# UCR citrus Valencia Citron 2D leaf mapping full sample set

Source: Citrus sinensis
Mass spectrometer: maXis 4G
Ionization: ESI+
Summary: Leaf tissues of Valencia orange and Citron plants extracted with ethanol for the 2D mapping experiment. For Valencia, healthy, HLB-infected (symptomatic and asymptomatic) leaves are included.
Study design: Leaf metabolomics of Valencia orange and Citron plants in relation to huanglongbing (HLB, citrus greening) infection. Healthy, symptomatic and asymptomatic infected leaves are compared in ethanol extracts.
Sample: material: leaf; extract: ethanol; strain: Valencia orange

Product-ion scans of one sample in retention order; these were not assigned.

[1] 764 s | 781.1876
223.065  3
225.042  3
285.008  3
286.008  2
297.082  2
299.062  5
300.063  3
355.069  3
356.071  3
359.027  2
360.029  2
371.099  7
372.100  4
373.100  4
374.096  2
445.125  2
447.123  2
781.188  100

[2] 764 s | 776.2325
207.032  23
223.065  57
225.044  89
226.039  20
266.999  48
281.051  26
285.008  54
297.087  33
299.062  88
355.069  64
356.069  34
359.029  59
371.100  100
372.098  58
373.098  20
429.089  32
445.119  55
503.106  24

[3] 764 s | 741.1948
149.045  27
167.053  22
221.076  18
225.040  53
239.098  38
281.051  24
283.028  26
299.061  100
300.061  34
301.056  26
344.986  21
355.073  29
359.026  51
415.039  28
429.089  52
430.091  23
503.106  71
504.106  17

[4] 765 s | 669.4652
83.012  4
115.109  5
215.153  5
272.196  5
279.122  4
301.722  8
330.226  7
337.053  6
341.018  6
369.824  5
391.247  5
445.320  5
494.196  5
501.343  4
536.876  4
657.129  6
658.986  5
669.465  100

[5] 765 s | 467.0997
95.086  10
148.034  12
158.968  8
278.182  5
328.154  11
330.138  9
360.033  8
365.168  8
373.125  9
406.775  5
410.192  10
451.817  10
465.291  7
467.100  100

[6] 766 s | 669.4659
80.946  4
115.111  9
133.036  4
168.042  5
173.151  3
173.168  5
184.892  5
195.060  4
231.186  5
243.175  4
284.808  9
291.944  5
299.056  3
330.737  6
429.090  3
446.291  5
666.978  4
669.466  100

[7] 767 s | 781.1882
97.100  8
117.091  10
151.038  8
178.902  9
226.914  8
267.004  9
283.040  7
325.834  8
343.232  7
356.065  9
371.105  14
372.097  18
373.104  11
429.071  8
446.119  10
497.971  8
779.491  12
781.193  100

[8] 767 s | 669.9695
117.091  5
151.011  5
173.156  4
184.888  6
185.129  7
211.127  6
214.155  9
247.182  7
284.979  6
371.246  6
399.124  5
442.337  5
561.370  6
604.384  4
617.585  6
644.582  8
668.188  5
669.967  100

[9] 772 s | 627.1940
168.040  4
209.028  4
225.048  3
227.027  7
227.066  4
228.050  4
284.830  5
285.007  5
299.055  3
301.056  5
355.059  4
368.131  4
372.108  6
373.094  11
400.747  4
448.120  4
500.348  4
627.195  100

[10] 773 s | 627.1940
190.890  5
225.043  14
226.042  5
227.044  9
238.123  3
245.060  3
291.124  5
293.125  4
294.133  3
300.060  4
302.826  5
357.050  3
373.092  8
430.164  3
447.135  3
625.235  4
625.306  3
627.194  100

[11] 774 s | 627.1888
125.034  86
133.982  68
215.997  78
223.066  70
225.041  78
226.037  59
227.026  78
237.109  86
309.201  59
320.962  86
339.133  59
361.026  62
369.050  59
373.082  100
610.572  65
624.431  76
624.927  65
625.227  78

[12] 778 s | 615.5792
107.962  7
194.050  12
218.004  7
237.975  6
281.075  8
282.826  7
299.057  7
331.238  8
333.022  11
364.059  6
368.955  9
447.378  5
525.600  4
532.718  5
609.555  7
612.188  9
613.514  5
615.584  100

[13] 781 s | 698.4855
81.033  2
165.059  2
166.053  3
167.997  2
168.038  9
185.129  3
214.144  4
243.178  3
267.115  3
330.741  3
383.173  4
554.461  3
659.415  2
666.897  2
696.010  8
696.449  3
696.507  4
698.489  100

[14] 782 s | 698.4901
80.948  3
151.012  8
168.035  5
173.156  4
185.131  3
190.911  3
214.153  3
215.137  3
243.177  12
255.063  3
336.990  3
365.167  3
483.894  3
522.628  4
553.446  3
636.981  3
696.520  5
698.487  100

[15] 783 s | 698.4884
115.113  4
117.088  6
151.010  5
168.036  20
173.155  6
190.902  6
214.152  4
225.036  7
249.103  3
249.918  3
373.208  3
389.777  4
553.460  7
554.465  4
615.577  3
658.940  3
658.988  3
698.483  100

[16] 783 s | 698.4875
81.033  5
141.062  3
168.036  4
173.144  3
185.133  6
190.898  5
210.914  3
243.177  5
323.128  3
365.092  3
366.127  3
496.515  3
553.457  11
639.387  3
690.717  5
696.029  4
696.503  3
698.488  100

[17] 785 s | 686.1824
185.132  14
223.063  41
225.043  46
226.042  20
281.047  15
285.013  16
297.084  37
298.084  22
299.060  31
300.057  16
355.068  86
356.068  28
357.067  15
359.026  22
371.099  100
372.097  16
373.094  18
686.180  79

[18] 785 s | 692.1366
158.072  8
208.036  11
223.064  16
224.060  10
225.041  42
227.045  21
269.002  10
285.004  10
285.057  12
299.062  38
301.055  14
357.050  9
358.064  9
372.095  23
373.105  15
434.082  9
690.201  9
692.142  100

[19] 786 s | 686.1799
223.062  64
225.044  60
283.025  16
285.010  37
297.085  36
299.059  66
300.062  28
301.065  18
355.072  58
356.074  18
357.064  15
359.027  14
371.102  100
372.099  36
373.096  24
429.083  41
431.080  16
686.185  88

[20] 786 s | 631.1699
223.057  7
224.064  6
225.036  14
225.066  8
226.044  13
227.020  7
240.948  7
283.045  9
299.074  6
300.060  8
301.056  8
355.068  10
357.066  8
358.077  8
361.031  6
372.103  10
446.110  7
631.175  100

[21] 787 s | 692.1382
115.111  14
117.086  9
157.090  10
216.001  9
223.059  9
224.064  12
225.035  12
227.038  13
288.013  12
297.075  12
299.056  21
355.065  15
372.130  9
373.096  19
431.091  23
631.198  13
689.120  11
692.140  100

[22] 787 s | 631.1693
223.060  11
224.065  8
225.043  11
226.041  6
227.041  5
297.078  6
300.062  7
355.069  9
356.069  4
357.067  8
359.079  4
371.102  11
372.106  6
373.100  18
374.099  9
447.120  4
448.123  6
631.172  100

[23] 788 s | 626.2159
223.064  36
225.046  79
266.997  42
281.049  33
283.030  26
285.006  51
297.083  36
298.080  31
299.062  100
300.061  27
355.068  54
356.066  33
357.067  24
359.022  27
371.100  48
372.101  41
373.112  37
429.083  20

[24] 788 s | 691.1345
178.978  6
190.904  8
191.004  9
205.011  6
207.036  11
224.061  11
225.045  35
227.037  11
281.053  10
286.006  7
299.066  28
300.060  24
355.076  15
356.056  7
357.068  16
373.103  16
430.085  8
691.137  100

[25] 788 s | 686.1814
167.057  16
190.996  15
223.071  31
225.040  51
226.040  15
281.052  20
285.011  54
286.009  14
297.082  31
299.063  91
300.068  38
355.073  100
356.074  40
357.065  17
371.102  100
372.107  35
373.090  20
429.092  24

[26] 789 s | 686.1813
207.036  22
209.010  15
223.062  85
225.043  69
227.020  15
268.979  31
281.049  21
283.029  31
285.008  46
299.060  96
300.064  21
301.062  22
355.067  91
356.066  18
357.065  16
371.099  100
372.103  50
429.086  21

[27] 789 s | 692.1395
190.901  12
211.010  8
223.066  20
225.042  26
226.041  14
227.039  11
241.079  8
266.999  17
285.015  8
287.012  11
298.091  10
299.084  8
300.060  11
356.064  9
357.063  22
372.097  13
375.077  13
692.137  100

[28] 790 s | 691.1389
223.058  8
224.063  7
225.039  13
227.040  6
267.001  5
299.062  11
300.066  7
355.067  6
356.075  4
357.066  9
359.029  4
371.096  9
372.095  7
373.103  11
375.096  5
688.187  4
688.488  5
691.138  100

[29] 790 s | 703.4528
183.048  9
195.148  12
200.075  10
217.071  7
218.853  8
245.070  8
255.156  8
300.068  9
536.663  11
554.485  11
577.118  9
577.284  8
619.092  9
624.013  8
699.448  9
701.153  9
701.605  8
703.454  100

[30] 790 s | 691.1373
190.900  10
223.067  11
225.061  13
227.050  8
266.998  14
282.054  8
285.006  7
297.087  6
298.087  6
299.065  13
300.062  13
301.063  8
355.076  9
356.065  8
357.071  7
358.064  7
371.096  12
691.140  100

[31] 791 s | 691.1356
139.073  7
209.007  8
225.042  18
226.042  12
283.017  8
298.077  9
299.059  15
300.063  12
352.164  10
355.075  10
360.019  8
373.103  10
374.109  8
430.094  11
477.862  9
522.031  8
526.737  12
691.140  100

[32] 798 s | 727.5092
115.111  7
151.012  6
215.999  6
254.110  5
301.216  5
327.145  6
330.243  7
356.220  6
393.154  6
465.145  5
466.164  9
620.394  5
724.043  5
724.369  5
725.018  8
725.230  7
725.509  7
727.510  100

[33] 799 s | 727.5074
140.066  4
155.017  5
199.963  4
239.129  4
243.181  6
246.825  5
305.137  4
308.857  5
330.238  9
356.080  4
375.837  4
421.207  4
421.246  4
569.121  4
585.462  5
587.560  6
725.037  7
727.506  100

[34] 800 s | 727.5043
87.968  5
99.085  3
109.057  4
118.076  3
144.986  3
214.162  10
219.087  4
243.175  4
291.214  3
337.015  3
395.168  4
417.303  4
661.442  3
677.495  3
691.019  3
725.269  3
725.533  4
727.512  100

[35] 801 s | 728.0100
97.099  7
201.012  12
211.996  7
272.176  8
301.218  8
389.222  8
511.924  6
533.318  7
543.232  6
587.559  8
595.283  9
600.083  6
603.458  6
617.459  6
655.357  6
725.022  9
725.618  8
728.012  100

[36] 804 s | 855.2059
223.064  5
225.041  8
239.093  6
286.016  4
297.085  5
299.061  7
300.060  6
355.071  20
356.069  7
357.066  7
371.101  17
372.102  10
373.102  11
431.082  5
445.118  9
446.111  7
447.111  6
855.207  100

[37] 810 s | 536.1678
133.988  14
149.042  14
167.057  20
207.030  11
225.043  24
229.020  14
281.048  27
299.063  100
300.059  16
300.079  21
301.048  18
344.971  27
415.030  16
426.781  12
503.108  28
504.105  19
505.107  20
520.135  14

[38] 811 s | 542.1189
80.947  9
101.069  10
123.041  12
173.973  11
195.118  9
206.891  13
209.011  8
287.029  9
300.055  11
301.053  8
338.930  14
395.295  11
418.036  10
434.053  10
506.074  10
521.225  10
529.309  11
542.118  100

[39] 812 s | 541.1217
169.051  5
205.064  5
267.004  5
283.062  7
299.062  8
301.057  12
361.037  6
412.223  7
416.012  5
417.053  10
457.986  5
487.458  8
505.109  9
506.100  6
521.138  16
522.133  5
539.168  8
541.119  100

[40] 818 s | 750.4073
115.109  6
147.112  7
331.144  11
333.065  9
335.053  5
387.205  7
447.155  6
473.147  7
692.264  5
693.335  15
694.353  7
695.366  9
696.388  6
709.379  100
710.381  47
711.378  70
712.379  32
713.400  15

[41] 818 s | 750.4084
317.061  4
653.323  8
693.377  6
695.344  5
709.379  100
710.381  31
711.378  46
712.382  13
713.375  5

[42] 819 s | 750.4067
387.214  5
471.154  6
637.272  5
693.348  10
694.349  5
695.353  10
696.344  4
709.383  100
710.381  41
711.377  46
712.385  21

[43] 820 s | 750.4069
331.145  8
693.349  16
695.349  6
709.382  100
710.385  35
711.376  52
712.385  19

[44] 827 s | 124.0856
83.061  1
84.041  1
84.058  1
100.947  1
107.066  3
124.085  100

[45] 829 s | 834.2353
225.039  28
227.026  15
239.096  81
265.017  19
266.999  18
285.005  30
286.010  20
299.059  69
301.052  18
344.977  35
355.070  100
357.068  25
358.067  19
360.026  17
415.030  24
416.043  18
503.106  21
577.112  21

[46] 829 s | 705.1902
167.054  8
223.062  11
225.040  8
226.047  6
286.009  6
299.063  18
300.063  12
301.070  8
355.069  13
356.065  7
357.064  12
371.094  13
372.099  10
373.101  11
448.109  9
645.369  15
646.370  11
705.190  100

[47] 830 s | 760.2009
223.066  33
224.061  21
225.041  97
226.040  21
281.047  25
283.039  22
285.010  34
286.006  16
299.062  100
300.061  17
301.056  18
355.068  89
356.066  19
371.099  78
372.107  34
429.083  28
445.119  23
760.195  31

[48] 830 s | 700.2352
167.059  13
223.061  28
225.042  25
266.998  12
268.973  15
281.050  16
285.007  40
297.087  28
299.060  62
355.072  53
359.031  31
371.101  100
372.099  27
373.092  21
429.089  14
445.116  18
446.130  15
645.368  36

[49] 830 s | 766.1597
117.087  11
149.042  10
167.057  12
223.066  29
225.044  21
227.033  17
285.026  12
286.013  15
299.059  25
355.086  11
357.058  23
360.029  14
373.089  29
431.077  13
447.114  11
763.485  14
764.203  15
766.161  100

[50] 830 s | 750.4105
80.947  10
171.096  6
173.139  7
220.119  8
331.136  6
378.330  7
382.861  6
415.075  7
473.171  6
677.328  7
693.340  17
694.343  8
695.332  6
701.470  6
709.382  100
710.388  38
711.386  43
712.379  25

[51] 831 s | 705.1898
223.059  7
224.065  5
225.045  9
226.046  7
227.042  5
285.012  6
299.058  15
301.060  9
355.069  9
357.065  10
359.023  7
371.096  11
373.095  18
374.097  9
446.123  6
447.112  11
645.368  6
705.190  100

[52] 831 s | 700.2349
223.063  53
225.043  58
281.050  34
283.030  27
285.011  36
297.084  30
299.059  91
300.059  31
355.071  83
356.070  18
359.026  28
360.025  16
371.099  100
372.102  30
373.100  22
429.095  18
445.125  39
446.129  18

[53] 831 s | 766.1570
233.012  26
266.030  33
270.969  29
287.002  30
297.081  22
299.061  37
300.060  37
301.065  38
355.060  32
357.067  45
371.106  38
372.100  45
373.098  39
374.101  26
705.189  45
705.221  29
706.187  35
766.154  100

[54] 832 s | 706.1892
149.043  18
169.029  16
225.042  23
226.042  23
268.978  16
283.046  18
287.002  30
297.084  16
301.066  21
303.058  16
323.927  17
357.066  47
372.099  31
373.105  39
400.847  17
431.084  16
433.216  23
706.193  100

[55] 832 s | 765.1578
151.053  14
207.032  24
225.042  45
226.051  32
227.042  16
284.045  14
285.008  39
286.012  30
299.064  36
300.058  26
301.058  22
355.067  22
356.068  23
371.100  47
373.108  18
430.083  18
763.521  15
765.155  100

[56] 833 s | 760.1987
223.062  29
224.063  11
225.043  21
227.019  8
227.045  13
281.052  10
285.018  16
297.081  19
299.062  51
300.061  16
355.069  53
356.066  8
371.101  100
372.104  39
373.098  11
429.085  16
445.122  12
760.203  18

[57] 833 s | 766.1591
191.996  13
223.063  28
225.040  33
227.063  11
239.092  8
266.999  11
285.009  9
299.068  20
301.062  18
355.077  8
356.069  20
371.100  14
372.094  9
373.111  10
445.955  10
502.961  9
762.214  13
766.154  100

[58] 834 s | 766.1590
223.057  10
224.064  10
227.050  8
285.009  9
287.967  5
297.084  10
299.057  13
300.057  9
300.100  11
301.055  26
371.100  7
372.104  16
374.098  8
432.079  5
433.226  7
595.005  6
763.953  6
766.158  100

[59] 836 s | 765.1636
149.130  16
197.001  20
224.087  17
225.043  23
227.042  15
266.998  18
285.004  17
300.058  24
301.063  27
355.044  16
356.071  14
357.067  28
360.033  24
371.102  26
372.103  21
373.097  19
388.046  21
765.154  100

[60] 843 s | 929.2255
225.043  7
268.997  5
285.005  7
299.065  15
300.069  6
301.057  7
355.068  9
356.073  10
357.061  8
360.023  7
362.026  5
371.101  22
372.096  13
373.095  5
430.090  8
445.117  8
446.126  13
929.222  100

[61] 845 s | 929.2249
223.062  5
225.044  6
267.000  6
285.003  6
299.056  4
300.064  8
355.067  10
356.071  9
357.068  8
359.031  5
371.098  22
372.098  13
373.098  14
429.085  6
430.094  6
431.084  6
445.111  6
929.221  100

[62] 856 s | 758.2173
149.047  39
225.042  39
239.094  27
240.098  28
281.052  21
285.009  20
295.889  19
299.060  100
300.060  34
344.975  25
355.070  58
359.028  42
360.028  21
429.088  46
431.061  19
503.100  47
559.507  21
758.212  88

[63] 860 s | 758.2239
147.066  31
149.047  27
167.053  37
225.045  39
239.098  31
281.050  26
299.062  100
300.065  33
301.063  30
355.067  22
359.027  46
415.040  24
429.089  73
503.108  60
504.106  48
504.141  19
505.123  15
758.226  69

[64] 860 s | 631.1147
87.976  10
140.067  14
184.071  11
190.009  7
209.071  8
230.999  11
241.101  11
251.086  9
263.952  9
299.064  10
329.174  8
337.108  10
342.234  9
358.900  8
390.167  8
583.462  8
588.966  7
631.106  100

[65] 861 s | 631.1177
149.131  7
157.914  12
170.028  7
175.028  7
195.974  16
196.867  12
211.951  8
265.962  7
300.954  6
311.930  9
335.880  10
355.083  6
372.821  10
376.851  6
403.090  7
426.844  10
587.422  7
631.116  100

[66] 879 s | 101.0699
76.932  11
79.997  7
88.005  8
89.002  37
91.031  12
97.005  8
98.007  48
99.003  7
101.071  100

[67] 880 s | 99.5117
78.998  7
88.003  55
88.067  4
88.089  6
89.003  13
92.948  4
97.008  100
98.006  38

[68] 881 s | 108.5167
80.933  16
82.926  6
84.068  18
85.007  9
88.003  25
91.939  9
94.010  12
96.010  29
97.007  30
98.011  100
98.939  17
105.952  8
106.014  17

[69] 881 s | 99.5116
78.997  9
88.003  21
89.001  11
97.008  100
98.005  37

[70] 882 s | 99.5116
78.997  4
87.003  15
88.004  62
89.003  14
96.008  4
97.009  100
98.008  49

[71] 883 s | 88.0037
81.997  100

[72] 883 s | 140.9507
90.947  7
98.897  11
98.976  4
99.978  3
100.956  4
102.955  3
106.942  5
107.949  4
108.947  4
109.958  4
113.958  5
116.939  3
117.933  5
118.945  4
126.936  5
131.950  4
131.976  3
140.950  100

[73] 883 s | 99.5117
77.997  8
78.999  13
79.019  6
79.997  5
85.022  5
87.003  97
88.004  43
88.999  10
89.963  4
90.946  9
96.006  25
97.010  100
97.025  31
97.099  7
98.007  22

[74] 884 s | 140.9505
89.936  6
96.971  4
99.950  7
99.977  3
101.966  4
106.939  5
116.982  3
117.974  3
118.015  6
118.938  6
124.953  4
125.969  6
126.971  9
129.938  4
129.955  7
130.948  3
137.957  3
140.949  100
